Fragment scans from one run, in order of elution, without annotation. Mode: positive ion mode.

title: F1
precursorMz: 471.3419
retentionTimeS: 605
mz: [104.9920, 105.9945, 119.0078, 411.3211, 412.3226, 471.3415]
intensity: [52, 3, 5, 9, 7, 100]

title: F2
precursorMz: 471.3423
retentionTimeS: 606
mz: [80.9464, 104.9916, 119.0062, 184.8896, 411.3206, 412.3271, 471.3416]
intensity: [3, 59, 5, 3, 19, 3, 100]

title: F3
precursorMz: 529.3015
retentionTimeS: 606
mz: [80.9467, 104.9916, 133.0225, 411.3218, 471.3419, 472.3469, 473.3519]
intensity: [4, 24, 3, 5, 100, 27, 10]

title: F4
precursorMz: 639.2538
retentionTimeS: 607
mz: [104.9919, 161.1356, 175.1451, 261.1814, 337.2734, 339.2921, 357.2789, 411.3201, 443.3436, 471.3426, 472.3430, 473.3517, 578.5208, 579.5161, 601.5172, 637.5134]
intensity: [16, 3, 4, 4, 9, 11, 9, 9, 3, 100, 26, 4, 5, 3, 4, 3]

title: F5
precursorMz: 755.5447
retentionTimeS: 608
mz: [216.9211, 471.3438, 472.3457, 695.5031, 699.4964, 755.5414]
intensity: [10, 45, 11, 7, 22, 100]

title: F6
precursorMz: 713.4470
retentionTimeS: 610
mz: [216.9233, 710.5296, 711.5177, 713.4429]
intensity: [2, 2, 100, 63]

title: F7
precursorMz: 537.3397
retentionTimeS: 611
mz: [80.9477, 90.9761, 199.0945, 216.9233, 262.2544, 264.2675, 281.2946, 282.2810, 283.2829, 287.1440, 299.3046, 471.3434, 499.2721, 537.3395]
intensity: [2, 1, 1, 1, 4, 1, 2, 13, 3, 1, 2, 2, 1, 100]

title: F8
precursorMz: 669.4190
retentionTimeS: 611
mz: [543.4061, 629.4438, 667.3832, 667.4916, 669.4167]
intensity: [1, 2, 2, 12, 100]

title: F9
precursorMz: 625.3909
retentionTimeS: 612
mz: [393.9723, 455.9878, 475.9908, 477.9901, 540.0063, 558.0175, 622.0288, 623.0314, 625.3918]
intensity: [2, 3, 3, 4, 9, 3, 100, 23, 23]

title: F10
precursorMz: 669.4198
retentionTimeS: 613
mz: [543.4038, 667.4901, 669.4194]
intensity: [3, 100, 99]

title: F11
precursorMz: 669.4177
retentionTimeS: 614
mz: [311.2978, 667.4925, 669.4186]
intensity: [1, 51, 100]

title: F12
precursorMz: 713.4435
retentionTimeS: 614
mz: [161.1364, 229.1604, 306.2088, 321.2544, 332.2195, 339.2652, 340.2702, 414.2994, 415.3069, 416.3079, 543.4044, 577.4018, 659.5276, 710.5335, 711.5194, 711.7061, 711.8145, 713.4453]
intensity: [2, 3, 2, 4, 2, 7, 2, 24, 8, 2, 3, 2, 2, 4, 7, 4, 5, 100]

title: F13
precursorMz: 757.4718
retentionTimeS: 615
mz: [184.0708, 284.8145, 476.2893, 754.5154, 755.4987, 755.8440, 757.4686]
intensity: [3, 3, 3, 3, 14, 15, 100]

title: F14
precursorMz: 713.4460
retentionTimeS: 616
mz: [158.0838, 226.9499, 237.0772, 339.2665, 414.2973, 457.3632, 485.3575, 486.3530, 543.3947, 673.4814, 674.4835, 711.4241, 711.4842, 711.7138, 711.8127, 713.4464]
intensity: [2, 2, 2, 4, 6, 6, 12, 3, 3, 2, 2, 2, 14, 3, 12, 100]

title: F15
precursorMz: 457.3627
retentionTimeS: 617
mz: [184.8866, 188.0369, 457.3634]
intensity: [3, 4, 100]

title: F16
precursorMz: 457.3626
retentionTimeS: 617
mz: [456.2619, 457.3152, 457.3634]
intensity: [7, 6, 100]

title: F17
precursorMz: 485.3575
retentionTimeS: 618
mz: [119.0071, 133.0237, 411.3203, 412.3160, 483.3717, 485.3569]
intensity: [56, 5, 16, 4, 3, 100]

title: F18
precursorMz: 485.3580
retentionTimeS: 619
mz: [80.9475, 90.9780, 104.9928, 119.0075, 120.0119, 411.3178, 412.3221, 425.3352, 485.3591]
intensity: [4, 2, 11, 78, 3, 12, 2, 5, 100]

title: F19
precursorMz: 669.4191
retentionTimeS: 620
mz: [282.2882, 485.3560, 486.3606, 629.3743, 667.6947, 667.7994, 669.4186]
intensity: [2, 13, 2, 2, 2, 1, 100]

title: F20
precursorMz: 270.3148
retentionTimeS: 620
mz: [186.2207, 270.3156]
intensity: [31, 100]

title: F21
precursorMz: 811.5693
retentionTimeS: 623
mz: [198.8656, 449.2860, 450.2891, 451.2978, 534.2601, 535.2697, 536.2673, 637.4797, 638.4792, 790.2014, 811.5664]
intensity: [5, 60, 24, 7, 11, 29, 9, 16, 6, 4, 100]

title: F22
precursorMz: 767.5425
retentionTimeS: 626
mz: [148.0042, 405.2624, 406.2661, 407.2693, 485.3523, 637.4766, 638.4905, 699.4913, 702.4976, 703.5251, 709.5335, 726.5170, 745.4992, 767.5424]
intensity: [2, 100, 22, 6, 2, 9, 6, 5, 3, 2, 2, 2, 2, 78]

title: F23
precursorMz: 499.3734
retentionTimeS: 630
mz: [104.9913, 133.0238, 134.0272, 151.0349, 411.3210, 412.3270, 439.3464, 499.3732]
intensity: [2, 97, 7, 3, 15, 5, 2, 100]

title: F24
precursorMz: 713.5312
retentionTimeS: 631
mz: [216.9209, 310.2875, 499.3749, 710.1581, 710.5144, 713.5326]
intensity: [1, 1, 4, 2, 1, 100]

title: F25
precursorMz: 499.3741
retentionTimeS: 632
mz: [80.9479, 119.0079, 133.0234, 411.3198, 412.3182, 499.3746]
intensity: [8, 16, 79, 9, 6, 100]

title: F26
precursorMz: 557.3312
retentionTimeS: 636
mz: [104.9924, 184.8855, 225.0498, 356.0729, 439.3540, 499.3734, 500.3799, 501.3654]
intensity: [21, 4, 4, 4, 9, 100, 26, 4]

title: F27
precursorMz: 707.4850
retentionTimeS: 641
mz: [277.2128, 325.2105, 639.4964, 640.5005, 641.5001]
intensity: [4, 2, 100, 42, 8]

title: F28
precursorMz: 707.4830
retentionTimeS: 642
mz: [233.1987, 625.3981, 639.4951, 640.5020, 641.5006, 705.5298]
intensity: [4, 5, 100, 45, 7, 4]

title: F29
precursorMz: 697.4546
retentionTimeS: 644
mz: [80.9479, 82.9453, 639.4958, 640.5023, 641.5099, 695.2194, 695.4815]
intensity: [32, 11, 100, 47, 8, 4, 4]

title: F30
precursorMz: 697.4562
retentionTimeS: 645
mz: [80.9475, 82.9459, 308.3097, 613.4738, 614.4801, 639.4963, 640.4999, 641.5046, 695.2251]
intensity: [29, 13, 3, 9, 4, 100, 48, 7, 4]

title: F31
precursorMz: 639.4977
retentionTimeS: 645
mz: [286.9875, 337.2740, 513.3842, 637.4263, 639.4951]
intensity: [6, 10, 16, 5, 100]

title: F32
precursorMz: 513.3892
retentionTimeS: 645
mz: [80.9479, 90.9772, 133.0232, 256.2608, 283.2609, 425.3362, 426.3442, 513.3875]
intensity: [5, 8, 80, 11, 6, 19, 5, 100]

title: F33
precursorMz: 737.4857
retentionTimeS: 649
mz: [158.9612, 216.9252, 226.9502, 419.2554, 420.2646, 513.3937, 514.3911, 669.4041, 675.4921, 676.4963, 677.5016, 679.5325, 680.5317, 701.5112, 702.5128, 703.5183, 735.4926, 735.8296, 737.4799]
intensity: [4, 4, 8, 16, 9, 15, 5, 5, 31, 15, 8, 17, 6, 100, 39, 7, 7, 7, 6]

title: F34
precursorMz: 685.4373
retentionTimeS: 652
mz: [685.4368, 685.5438]
intensity: [100, 1]

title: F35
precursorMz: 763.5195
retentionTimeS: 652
mz: [101.0705, 419.2547, 685.4288, 701.5081, 702.5157, 703.5299, 760.4752, 760.5832, 761.4720, 761.5656]
intensity: [100, 4, 2, 16, 14, 5, 3, 5, 3, 2]

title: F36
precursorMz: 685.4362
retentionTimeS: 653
mz: [685.4359]
intensity: [100]

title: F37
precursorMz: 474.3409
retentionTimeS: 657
mz: [90.9772, 208.0420, 209.0486, 210.0510, 471.3257, 474.3402]
intensity: [1, 15, 5, 1, 2, 100]

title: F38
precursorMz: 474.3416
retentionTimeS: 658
mz: [90.9742, 208.0417, 209.0480, 471.3258, 472.3295, 474.3404]
intensity: [2, 18, 8, 2, 2, 100]

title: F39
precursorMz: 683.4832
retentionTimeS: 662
mz: [615.4969, 616.5005, 617.5070]
intensity: [100, 45, 7]

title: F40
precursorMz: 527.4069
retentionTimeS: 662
mz: [133.0231, 134.0264, 439.3481, 440.3506, 527.4059]
intensity: [100, 5, 10, 5, 95]

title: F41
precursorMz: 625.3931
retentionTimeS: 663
mz: [331.9536, 351.9609, 393.9700, 455.9869, 475.9947, 477.9922, 540.0053, 541.0161, 558.0136, 622.0289, 623.0325, 625.3931]
intensity: [2, 3, 3, 3, 3, 6, 12, 3, 6, 100, 22, 97]

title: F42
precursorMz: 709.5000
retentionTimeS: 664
mz: [90.9755, 641.5123, 642.5160, 643.5186, 644.5209, 707.1591, 707.4922]
intensity: [2, 100, 35, 9, 2, 5, 3]

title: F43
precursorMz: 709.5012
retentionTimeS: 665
mz: [90.9763, 327.2280, 589.4781, 641.5121, 642.5142, 643.5094, 707.1743]
intensity: [3, 4, 3, 100, 38, 13, 11]

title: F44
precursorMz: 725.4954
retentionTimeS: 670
mz: [103.9528, 641.5099, 642.5165, 643.5161, 685.4311, 686.4313, 725.4985]
intensity: [6, 100, 46, 9, 24, 8, 59]

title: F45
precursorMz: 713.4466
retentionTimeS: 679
mz: [559.5143, 713.4438]
intensity: [3, 100]

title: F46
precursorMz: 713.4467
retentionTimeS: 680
mz: [90.9772, 226.9508, 713.4459]
intensity: [2, 3, 100]

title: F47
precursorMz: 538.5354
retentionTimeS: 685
mz: [256.2619, 281.2953, 282.2790, 283.2823, 284.2880, 299.3058, 300.3089]
intensity: [3, 17, 100, 20, 3, 18, 3]

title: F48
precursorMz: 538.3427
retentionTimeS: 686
mz: [281.2929, 282.2787, 283.2827, 284.2844, 299.3049, 300.3065, 538.3441]
intensity: [16, 100, 21, 2, 17, 3, 52]

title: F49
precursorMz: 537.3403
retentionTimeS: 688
mz: [199.0974, 254.2443, 281.2950, 282.2802, 283.2831, 299.3053, 300.3072, 537.3399]
intensity: [1, 1, 9, 39, 7, 8, 2, 100]

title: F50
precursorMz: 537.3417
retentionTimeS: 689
mz: [155.0672, 186.0848, 215.0880, 281.2934, 282.2798, 283.2829, 299.3074, 300.3068, 534.5119, 537.3408]
intensity: [1, 1, 1, 4, 29, 8, 6, 1, 1, 100]

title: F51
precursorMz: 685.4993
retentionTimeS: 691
mz: [617.5112, 618.5136, 619.5306, 620.5161, 681.7007]
intensity: [100, 46, 10, 4, 4]

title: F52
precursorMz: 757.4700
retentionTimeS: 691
mz: [617.5106, 618.5131, 619.5116, 643.5299, 757.4718]
intensity: [7, 11, 5, 3, 100]

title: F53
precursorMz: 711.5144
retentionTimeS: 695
mz: [90.9759, 327.2255, 643.5289, 644.5283, 645.5347, 646.5352, 709.1673]
intensity: [4, 4, 100, 52, 10, 3, 3]

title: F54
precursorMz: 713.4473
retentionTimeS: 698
mz: [90.9764, 643.5284, 644.5316, 645.5348, 710.1630, 710.2614, 713.4457]
intensity: [4, 55, 22, 6, 2, 3, 100]

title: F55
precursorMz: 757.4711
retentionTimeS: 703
mz: [618.5121, 755.5095, 757.4716]
intensity: [3, 3, 100]

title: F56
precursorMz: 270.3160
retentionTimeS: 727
mz: [102.1267, 149.0717, 186.2223, 187.2265, 230.1387, 254.2512, 270.3164]
intensity: [5, 4, 34, 6, 10, 12, 100]

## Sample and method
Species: Homo sapiens
Mass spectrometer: maXis
Preparation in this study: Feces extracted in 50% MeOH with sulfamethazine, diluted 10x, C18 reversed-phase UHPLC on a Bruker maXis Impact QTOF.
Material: feces
Treatment: with buffer
Method: C18 RP-UHPLC, Bruker maXis Impact
Extract: 50% methanol
Clinical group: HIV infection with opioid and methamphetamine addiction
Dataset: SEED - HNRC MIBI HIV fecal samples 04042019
